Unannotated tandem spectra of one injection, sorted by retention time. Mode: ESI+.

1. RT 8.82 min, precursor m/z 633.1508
181.082   0.03
197.074   0.03
223.065   0.03
225.059   0.02
227.044   0.04
287.011   0.02
355.076   0.02
357.070   0.04
358.073   0.02
633.153   1.00

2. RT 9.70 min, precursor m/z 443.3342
114.064   0.08
121.063   0.08
123.039   0.11
124.044   0.05
181.080   0.05
183.063   0.05
197.075   0.06
223.092   0.09
237.107   0.04
239.086   0.05
255.120   0.05
271.143   0.04
311.151   0.05
443.335   1.00

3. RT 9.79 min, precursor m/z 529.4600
123.039   0.14
137.057   0.05
153.092   0.04
177.089   0.04
181.082   0.04
197.077   0.09
209.076   0.07
237.108   0.06
253.101   0.04
267.118   0.05
311.145   0.04
325.163   0.06
337.159   0.04
339.177   0.04
527.247   0.04
527.443   0.16
529.460   1.00

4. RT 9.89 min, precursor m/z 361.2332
179.072   0.05
249.106   0.07
361.233   1.00

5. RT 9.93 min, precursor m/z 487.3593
114.065   0.04
123.041   0.09
193.081   0.08
209.076   0.06
221.118   0.05
485.298   0.04
485.338   0.05
487.360   1.00

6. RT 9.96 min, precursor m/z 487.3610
123.041   0.10
165.050   0.08
181.082   0.06
197.078   0.07
485.344   0.06
487.361   1.00

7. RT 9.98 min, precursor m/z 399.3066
83.083   0.04
121.062   0.09
123.041   0.06
137.053   0.05
147.079   0.04
153.052   0.05
179.066   0.07
181.077   0.06
209.076   0.07
237.109   0.12
303.301   0.04
338.341   0.04
340.363   0.07
397.217   0.06
399.310   1.00

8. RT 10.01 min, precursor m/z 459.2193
123.042   0.12
137.054   0.06
177.087   0.06
183.061   0.06
193.084   0.06
197.077   0.08
237.112   0.08
329.163   0.10
457.350   1.00
459.221   0.05

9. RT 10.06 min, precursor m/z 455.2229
121.061   0.45
123.041   1.00
137.057   0.79
165.091   0.28
197.078   0.27
207.098   0.37
209.077   0.81
237.107   0.42
255.126   0.25
257.129   0.26
267.120   0.40
293.138   0.25
295.150   0.44
325.157   0.30
366.188   0.25
453.245   0.31

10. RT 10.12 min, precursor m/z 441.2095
121.063   0.34
123.038   1.00
137.056   0.37
163.076   0.45
165.087   0.50
181.083   0.59
205.082   0.39
207.099   0.52
207.136   0.61
209.078   0.60
211.095   0.44
221.113   0.37
223.095   0.47
235.131   0.37
237.110   0.69
251.089   0.56
251.121   0.49
253.137   0.33
255.122   0.44
295.146   0.48
325.163   0.54
439.234   0.67

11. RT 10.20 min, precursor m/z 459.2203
123.039   0.19
124.042   0.06
137.057   0.08
165.049   0.07
197.077   0.09
209.076   0.07
237.109   0.14
239.092   0.06
251.125   0.07
457.255   0.07
457.349   1.00

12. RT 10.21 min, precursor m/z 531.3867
123.040   0.19
136.047   0.06
137.056   0.12
195.100   0.09
197.077   0.12
209.086   0.06
211.097   0.05
237.107   0.06
249.109   0.04
253.134   0.04
255.119   0.07
265.102   0.04
281.136   0.06
325.169   0.05
529.271   0.08
529.414   0.07
529.462   0.10
531.386   1.00

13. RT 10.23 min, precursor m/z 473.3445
114.067   0.06
123.042   0.14
139.074   0.04
181.087   0.10
197.079   0.05
211.090   0.08
223.092   0.05
235.134   0.05
237.111   0.12
267.119   0.06
271.118   0.06
281.140   0.05
471.261   0.05
471.326   0.05
473.344   1.00

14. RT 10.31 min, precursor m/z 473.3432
123.041   0.10
123.080   0.06
137.056   0.11
191.069   0.06
195.097   0.09
197.076   0.06
237.105   0.06
249.107   0.06
251.085   0.05
255.113   0.09
267.117   0.06
268.123   0.08
471.339   0.08
473.346   1.00

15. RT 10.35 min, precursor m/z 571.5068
122.075   0.04
123.041   0.13
133.085   0.08
177.090   0.04
179.067   0.08
181.081   0.08
193.083   0.06
195.099   0.07
197.079   0.07
211.096   0.04
237.097   0.05
251.092   0.05
251.127   0.09
267.118   0.07
269.133   0.06
325.163   0.04
326.165   0.04
327.193   0.05
371.227   0.05
569.308   0.04
569.492   0.11
571.508   1.00

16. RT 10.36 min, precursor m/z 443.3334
121.060   0.04
123.040   0.10
137.058   0.03
147.080   0.03
165.088   0.05
179.105   0.04
181.085   0.05
195.064   0.03
209.076   0.04
223.094   0.03
237.110   0.06
239.085   0.03
249.147   0.03
255.119   0.06
443.334   1.00

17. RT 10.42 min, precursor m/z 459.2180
114.064   0.06
123.040   0.12
181.081   0.06
183.059   0.06
193.077   0.05
197.074   0.07
237.109   0.06
255.121   0.10
371.180   0.05
457.245   0.06
457.350   1.00
459.219   0.05

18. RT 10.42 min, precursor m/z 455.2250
114.063   0.46
123.041   0.81
137.057   0.57
169.045   0.40
179.065   0.80
193.083   1.00
194.085   0.35
195.061   0.38
195.093   0.47
197.080   0.44
209.078   0.99
221.111   0.63
235.128   0.35
237.106   1.00
251.122   0.52
253.140   0.38
267.119   0.56
268.120   0.60
325.167   0.44
349.193   0.40
453.165   0.37
453.207   0.50

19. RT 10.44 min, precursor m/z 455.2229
121.060   0.62
123.042   0.94
123.076   0.58
137.056   0.78
165.050   0.45
181.082   0.84
197.077   0.87
209.077   1.00
223.086   0.49
235.124   0.46
237.109   0.60
281.103   0.43
307.152   0.66
453.207   0.52

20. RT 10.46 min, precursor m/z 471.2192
89.058   0.53
123.039   1.00
137.093   0.53
181.082   0.62
193.081   0.57
195.097   0.47
209.078   0.56
237.106   0.65
253.105   0.34
255.120   0.41
281.098   0.50
323.142   0.45

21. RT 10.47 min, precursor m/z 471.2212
114.067   0.27
123.040   1.00
193.080   0.40
195.101   0.56
197.078   0.35
209.079   0.54
223.094   0.65
267.117   0.30
283.117   0.27

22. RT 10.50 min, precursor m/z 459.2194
114.065   0.04
121.060   0.06
123.041   0.11
123.079   0.04
137.053   0.07
181.081   0.05
197.076   0.05
237.108   0.07
255.120   0.04
403.291   0.05
457.352   1.00

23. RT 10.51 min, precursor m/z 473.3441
114.064   0.04
123.039   0.14
123.085   0.05
125.022   0.05
181.083   0.07
197.075   0.14
207.100   0.05
209.075   0.09
211.091   0.06
265.104   0.05
471.331   0.05
473.343   1.00

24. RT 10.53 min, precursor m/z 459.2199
114.067   0.05
123.039   0.11
179.106   0.05
181.084   0.12
193.083   0.05
195.100   0.06
197.079   0.05
237.109   0.07
255.123   0.08
296.149   0.04
311.146   0.05
347.182   0.05
427.202   0.05
457.349   1.00

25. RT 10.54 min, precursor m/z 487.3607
123.040   0.14
124.047   0.05
163.075   0.03
165.053   0.03
167.067   0.05
179.103   0.03
197.074   0.06
209.078   0.09
233.111   0.03
255.118   0.04
279.157   0.04
281.135   0.04
295.118   0.03
305.157   0.03
485.305   0.05
487.360   1.00

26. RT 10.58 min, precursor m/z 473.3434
123.040   0.11
165.051   0.06
165.089   0.05
179.076   0.04
197.074   0.07
211.090   0.04
237.109   0.08
253.103   0.05
255.119   0.04
471.329   0.06
473.345   1.00

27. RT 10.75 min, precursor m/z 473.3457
123.038   0.09
137.057   0.05
197.078   0.11
237.109   0.08
253.104   0.09
271.108   0.05
284.127   0.05
471.339   0.06
473.347   1.00

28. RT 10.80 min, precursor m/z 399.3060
115.076   0.05
121.064   0.10
123.039   0.11
137.056   0.04
197.075   0.05
209.076   0.12
323.152   0.05
399.308   1.00

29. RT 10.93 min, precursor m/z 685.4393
685.439   1.00

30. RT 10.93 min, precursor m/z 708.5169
123.041   0.06
181.082   0.06
197.083   0.04
209.079   0.04
211.096   0.05
283.112   0.04
295.151   0.04
439.204   0.09
495.266   0.83
496.273   0.17
551.331   1.00
552.336   0.29
553.331   0.07
607.395   0.88
608.399   0.42
609.392   0.08
663.460   0.88
664.460   0.41
665.468   0.07
687.482   0.04
705.366   0.03
708.518   0.24

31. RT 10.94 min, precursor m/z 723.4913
495.270   0.12
496.269   0.05
551.332   0.19
552.336   0.05
607.395   0.15
608.398   0.08
663.459   0.12
664.465   0.05
685.440   1.00
686.443   0.33
687.447   0.02

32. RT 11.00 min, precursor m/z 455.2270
123.040   1.00
137.052   0.27
181.082   0.39
209.078   0.64
221.116   0.33
223.095   0.60
233.115   0.29
251.123   0.27
265.105   0.27
267.119   0.33
309.134   0.29
309.166   0.32
311.147   0.31
323.154   0.35
325.158   0.41
395.168   0.29
453.238   0.47

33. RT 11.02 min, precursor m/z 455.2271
123.041   1.00
137.059   0.51
163.073   0.31
165.054   0.40
181.083   0.42
195.098   0.52
197.078   0.40
209.080   0.90
210.082   0.35
237.109   0.63
253.107   0.45
255.120   0.51
267.120   0.44
281.100   0.38
307.234   0.33
453.206   0.34

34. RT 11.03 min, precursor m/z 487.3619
121.059   0.04
123.041   0.11
193.084   0.06
197.073   0.04
209.078   0.05
223.094   0.05
251.135   0.04
253.107   0.04
487.364   1.00

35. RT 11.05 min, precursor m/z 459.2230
123.041   0.18
137.058   0.09
138.066   0.05
193.084   0.09
195.098   0.09
197.078   0.07
211.093   0.09
255.116   0.07
457.352   1.00
459.224   0.05

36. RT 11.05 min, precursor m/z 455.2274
123.039   1.00
137.056   0.54
138.065   0.36
165.051   0.33
193.084   0.61
195.101   0.46
197.074   0.64
207.100   0.28
209.080   0.47
210.085   0.31
237.110   0.62
251.127   0.45
255.121   0.60
265.146   0.36
267.118   0.64
333.168   0.29
453.204   0.29
453.246   0.56
455.221   0.30

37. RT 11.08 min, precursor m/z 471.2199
123.041   1.00
137.057   0.69
179.067   0.34
181.083   0.51
193.086   0.54
197.078   0.72
209.078   0.70
235.130   0.33
237.104   0.30
469.244   0.49
469.343   0.47
471.217   0.32

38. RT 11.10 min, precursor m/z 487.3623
123.044   0.08
123.079   0.04
150.065   0.03
181.083   0.04
197.081   0.04
209.075   0.07
211.093   0.03
223.097   0.04
237.111   0.05
251.127   0.03
255.120   0.05
325.162   0.04
485.362   0.04
487.364   1.00

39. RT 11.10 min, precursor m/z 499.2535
123.042   1.00
137.057   0.34
153.051   0.32
165.054   0.26
179.068   0.33
181.081   0.54
195.102   0.41
197.081   0.41
211.093   0.36
223.095   0.45
235.134   0.26
253.108   0.42
255.121   0.54
267.122   0.22
277.142   0.21
281.137   0.28
294.173   0.22
309.169   0.36
325.168   0.25
497.269   0.37
499.259   0.30

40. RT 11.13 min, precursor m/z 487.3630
123.040   0.12
177.091   0.03
181.082   0.03
193.085   0.05
195.099   0.04
197.077   0.06
209.080   0.09
211.099   0.03
223.093   0.03
235.126   0.03
237.107   0.05
255.122   0.03
431.279   0.03
487.364   1.00

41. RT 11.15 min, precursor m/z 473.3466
123.041   0.17
137.058   0.10
181.083   0.07
193.081   0.06
197.079   0.15
209.084   0.05
223.095   0.05
227.089   0.05
237.110   0.06
471.302   0.06
473.347   1.00

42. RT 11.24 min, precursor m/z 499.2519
123.041   1.00
137.053   0.57
138.063   0.32
165.053   0.33
181.081   0.71
193.081   0.84
195.100   0.64
209.075   0.44
211.094   0.33
223.093   0.34
235.099   0.47
235.137   0.34
237.107   0.71
251.093   0.31
253.130   0.36
279.119   0.31
293.140   0.34
295.150   0.37
309.166   0.40
369.187   0.46
497.272   0.44
499.246   0.40

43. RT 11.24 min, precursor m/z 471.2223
123.039   0.73
137.056   0.76
165.054   0.70
181.082   0.83
191.066   0.48
197.075   0.49
209.079   1.00
223.094   0.41
251.123   0.44
267.121   0.40
281.139   0.53
469.217   0.48
471.220   0.43

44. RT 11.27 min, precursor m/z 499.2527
121.060   0.32
123.041   1.00
137.058   0.58
163.072   0.35
179.066   0.32
181.084   0.88
195.098   0.40
197.077   0.65
209.078   0.36
211.092   0.26
237.108   0.56
251.124   0.33
255.115   0.31
267.121   0.54
283.111   0.25
295.152   0.27
309.163   0.25
325.163   0.28
337.161   0.28
385.191   0.27
497.272   0.37

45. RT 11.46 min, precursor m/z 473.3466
123.041   0.19
139.034   0.05
193.083   0.08
209.072   0.07
223.094   0.05
255.121   0.12
267.123   0.08
471.240   0.06
471.334   0.09
473.346   1.00

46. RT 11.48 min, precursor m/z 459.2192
123.041   0.10
137.056   0.05
179.069   0.06
181.083   0.08
251.130   0.06
255.119   0.14
329.166   0.06
457.352   1.00

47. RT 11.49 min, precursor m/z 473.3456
123.040   0.10
137.054   0.06
191.067   0.10
209.080   0.12
211.095   0.06
223.091   0.05
237.112   0.08
471.331   0.13
473.347   1.00

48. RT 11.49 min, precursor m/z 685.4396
123.038   0.17
137.058   0.11
179.069   0.06
181.082   0.14
209.078   0.09
211.095   0.06
221.115   0.10
223.092   0.06
255.120   0.08
295.113   0.05
295.149   0.07
311.145   0.07
495.222   0.06
639.605   0.07
683.633   0.83
685.435   1.00

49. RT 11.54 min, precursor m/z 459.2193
123.040   0.07
137.055   0.06
164.079   0.08
179.067   0.05
181.080   0.11
183.062   0.08
195.098   0.08
197.075   0.13
237.107   0.08
253.138   0.07
255.118   0.06
267.118   0.06
457.350   1.00

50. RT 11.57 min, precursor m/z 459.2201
123.041   0.12
137.056   0.11
164.073   0.06
181.081   0.09
193.080   0.09
197.078   0.20
207.101   0.07
210.079   0.07
213.051   0.06
239.088   0.06
269.134   0.08
457.352   1.00

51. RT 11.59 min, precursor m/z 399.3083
181.082   0.05
193.084   0.10
197.079   0.11
209.075   0.10
237.106   0.05
295.121   0.04
379.315   0.05
399.307   1.00

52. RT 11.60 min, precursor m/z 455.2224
123.040   0.38
138.067   0.30
163.069   0.30
177.085   0.33
181.085   0.26
182.082   0.29
193.087   0.34
197.078   0.37
209.079   1.00
223.094   0.31
237.108   0.49
251.123   0.42
267.117   0.39
269.131   0.30
453.219   0.27

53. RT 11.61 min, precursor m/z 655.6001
123.037   0.04
137.054   0.06
181.081   0.04
183.062   0.03
193.087   0.04
195.099   0.06
209.078   0.06
211.091   0.04
223.093   0.04
235.131   0.05
237.108   0.05
239.113   0.03
271.107   0.03
321.166   0.05
337.130   0.03
341.151   0.03
469.230   0.03
653.409   0.05
655.600   1.00

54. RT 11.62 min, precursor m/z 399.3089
123.039   0.09
179.064   0.06
197.079   0.15
207.101   0.06
209.076   0.14
399.308   1.00

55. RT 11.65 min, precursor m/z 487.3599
121.066   0.05
123.039   0.10
137.057   0.04
181.076   0.03
183.061   0.05
209.079   0.05
223.093   0.06
485.232   0.04
485.270   0.03
485.347   0.04
487.360   1.00

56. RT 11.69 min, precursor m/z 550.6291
121.061   0.05
123.041   0.11
137.053   0.05
165.051   0.04
179.067   0.07
181.078   0.07
193.083   0.09
209.078   0.07
223.093   0.06
235.129   0.07
237.113   0.05
265.103   0.06
307.111   0.06
307.158   0.05
307.191   0.05
349.187   0.05
395.198   0.04
547.361   0.05
547.425   0.06
548.384   0.08
550.627   1.00

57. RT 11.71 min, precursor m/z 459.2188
123.039   0.07
124.041   0.05
137.056   0.09
179.066   0.07
183.061   0.07
197.078   0.12
251.124   0.07
255.118   0.11
329.147   0.06
457.205   0.06
457.348   1.00

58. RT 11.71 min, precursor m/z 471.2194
97.026   0.52
123.041   1.00
165.050   0.62
179.064   0.38
181.085   0.45
191.067   0.41
209.077   0.79
223.095   0.51
237.107   0.51

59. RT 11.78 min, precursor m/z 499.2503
109.101   0.43
121.061   0.38
123.038   0.93
137.056   0.38
164.080   0.35
179.067   0.56
181.081   1.00
193.082   0.70
197.080   0.83
211.092   0.47
223.085   0.33
237.110   0.62
253.102   0.56
255.119   0.59
279.117   0.32
293.140   0.37
295.150   0.52
353.193   0.33
497.269   0.59
499.254   0.56

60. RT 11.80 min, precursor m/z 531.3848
123.039   0.12
137.054   0.06
179.067   0.06
181.085   0.04
195.102   0.04
209.073   0.03
211.092   0.04
235.127   0.03
237.106   0.04
255.123   0.04
287.114   0.03
528.243   0.04
529.456   0.04
531.387   1.00

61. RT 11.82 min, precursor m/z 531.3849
123.038   0.06
125.020   0.04
137.056   0.06
158.963   0.04
179.067   0.05
181.082   0.03
196.108   0.03
197.077   0.08
209.075   0.04
237.109   0.05
267.115   0.05
279.119   0.04
297.130   0.03
343.182   0.03
397.189   0.04
529.374   0.05
529.459   0.06
531.387   1.00

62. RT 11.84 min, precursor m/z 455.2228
123.037   0.86
181.082   0.97
193.084   1.00
197.076   0.72
209.076   0.86
237.109   0.59
251.126   0.57
323.150   0.54
453.210   0.46
453.243   0.63
455.219   0.67

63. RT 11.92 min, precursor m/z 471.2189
123.039   0.58
179.065   0.44
181.081   0.91
183.063   0.39
193.082   0.44
197.079   0.59
209.076   0.73
209.112   0.41
219.142   0.38
223.096   0.56
237.108   0.59
251.126   1.00
267.115   0.44
469.353   0.39

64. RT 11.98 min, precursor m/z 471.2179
123.041   0.31
149.095   0.30
181.083   1.00
193.080   0.69
197.078   0.44
209.076   0.46
223.087   0.31
255.116   0.32
469.333   0.28

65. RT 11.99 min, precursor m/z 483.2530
123.041   1.00
125.019   0.28
178.091   0.28
179.067   0.23
181.082   0.46
195.098   0.70
197.080   0.23
209.074   0.56
223.093   0.28
235.132   0.28
237.110   0.38
238.106   0.25
251.126   0.31
267.116   0.27
277.139   0.32
293.135   0.44
295.151   0.50
323.148   0.23
481.263   0.57

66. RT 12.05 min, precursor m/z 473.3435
123.040   0.21
137.055   0.07
181.078   0.06
207.101   0.05
325.162   0.05
471.232   0.05
471.326   0.09
473.344   1.00

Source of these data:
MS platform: maXis
Run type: blank
Project: Urine Storage Study 5.16.22
